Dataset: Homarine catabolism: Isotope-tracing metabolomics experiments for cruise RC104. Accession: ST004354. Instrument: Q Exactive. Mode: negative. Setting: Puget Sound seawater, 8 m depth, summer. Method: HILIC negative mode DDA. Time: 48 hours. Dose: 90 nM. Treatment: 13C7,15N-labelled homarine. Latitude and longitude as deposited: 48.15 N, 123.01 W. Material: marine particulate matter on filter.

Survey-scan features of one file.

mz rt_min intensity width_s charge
247.805 9.55 1.2e4 9 -
216.897 9.57 4.1e4 28 -
207.898 9.57 4.0e4 28 -
330.884 9.57 2.0e4 16 -
94.992 9.57 1.9e4 12 -
230.987 9.57 1.8e4 20 -
107.024 9.59 3.1e4 13 -
111.019 9.59 1.8e4 6 -
154.874 9.59 1.8e4 25 -
318.060 9.59 1.7e4 15 -
164.838 9.59 1.6e4 6 -
121.003 9.59 1.4e4 13 -
205.900 9.61 7.6e4 32 -
218.895 9.61 7.4e4 37 -
96.976 9.61 6.5e4 14 -
282.084 9.61 6.4e4 17 -
74.961 9.61 4.1e4 39 -
118.950 9.61 2.3e4 22 -
206.791 9.61 1.7e4 12 -
93.016 9.61 1.5e4 29 -
345.877 9.61 1.4e4 20 -
203.902 9.62 4.4e4 20 -
216.780 9.62 2.9e4 17 -
174.906 9.62 2.2e4 20 -
93.044 9.62 2.0e4 23 -
199.860 9.65 8.4e4 17 1
130.086 9.65 1.9e4 21 -
201.858 9.67 1.0e5 15 -
61.017 9.67 6.5e4 11 -
136.890 9.67 5.4e4 55 -
116.892 9.67 3.9e4 10 -
203.855 9.67 3.6e4 17 -
135.894 9.67 2.7e4 23 -
153.867 9.67 2.4e4 32 -
300.008 9.67 1.8e4 16 -
132.899 9.67 1.4e4 12 -
218.788 9.69 8.5e4 17 1
96.921 9.69 4.8e4 9 -
164.838 9.69 3.5e4 11 -
153.998 9.69 3.1e4 41 -
186.924 9.69 2.5e4 15 -
176.904 9.69 1.7e4 17 -
358.855 9.69 1.4e4 9 -
208.789 9.71 2.4e4 11 -
222.783 9.71 2.3e4 18 -
374.868 9.71 2.1e4 11 -
356.857 9.71 1.8e4 18 -
376.866 9.71 1.7e4 17 -
158.869 9.71 1.3e4 16 -
212.238 9.71 1.2e4 11 -
216.790 9.73 4.7e4 17 -
156.872 9.73 2.9e4 26 -
175.839 9.73 2.9e4 15 -
212.133 9.73 2.2e4 5 -
212.236 9.73 1.9e4 23 -
244.082 9.75 8.8e4 49 1
220.786 9.75 6.1e4 19 -
248.924 9.75 3.9e4 28 -
173.841 9.75 3.9e4 9 -
248.054 9.75 2.0e4 20 -
169.097 9.75 1.5e4 34 -
94.992 9.75 1.5e4 7 -
234.794 9.75 1.4e4 8 -
145.051 9.77 7.5e4 8 -
61.017 9.77 5.8e4 6 -
61.115 9.77 1.9e4 9 -
142.086 9.77 1.5e4 6 -
129.054 9.77 1.4e4 9 -
116.892 9.79 4.4e4 17 -
61.036 9.79 3.4e4 20 -
161.902 9.79 2.0e4 15 -
294.871 9.79 1.4e4 12 -
213.948 9.79 1.3e4 7 -
133.886 9.81 6.9e4 8 -
312.908 9.81 4.4e4 38 -
61.998 9.81 2.6e4 44 -
166.835 9.81 1.8e4 14 -
176.092 9.81 1.7e4 9 -
215.993 9.81 1.7e4 8 -
172.831 9.81 1.4e4 12 -
158.955 9.81 1.2e4 5 -
98.973 9.82 5.7e4 14 -
114.894 9.82 4.8e4 35 -
110.035 9.82 4.1e4 13 -
111.055 9.82 3.8e4 11 -
124.050 9.82 3.3e4 14 -
314.905 9.82 2.8e4 19 -
65.997 9.82 2.5e4 10 -
121.039 9.82 2.3e4 18 -
76.987 9.82 2.2e4 7 -
173.082 9.82 2.2e4 11 -
186.882 9.82 1.9e4 31 -
116.002 9.82 1.8e4 12 -
154.086 9.82 1.5e4 26 -
329.922 9.82 1.4e4 28 -
250.921 9.85 3.3e4 37 -
149.045 9.85 1.8e4 33 -
190.816 9.85 1.3e4 15 -
96.921 9.86 6.3e4 12 -
65.013 9.86 6.1e4 8 -
